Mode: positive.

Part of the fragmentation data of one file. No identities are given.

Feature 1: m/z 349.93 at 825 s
{"mz": [96.95,114.96,124.98,128.98,133.96,171.02,179.96,197.93,213.90,275.86,293.87,321.90,349.93],
 "intensity": [11,100,2,6,2,14,4,95,10,3,12,26,36]}
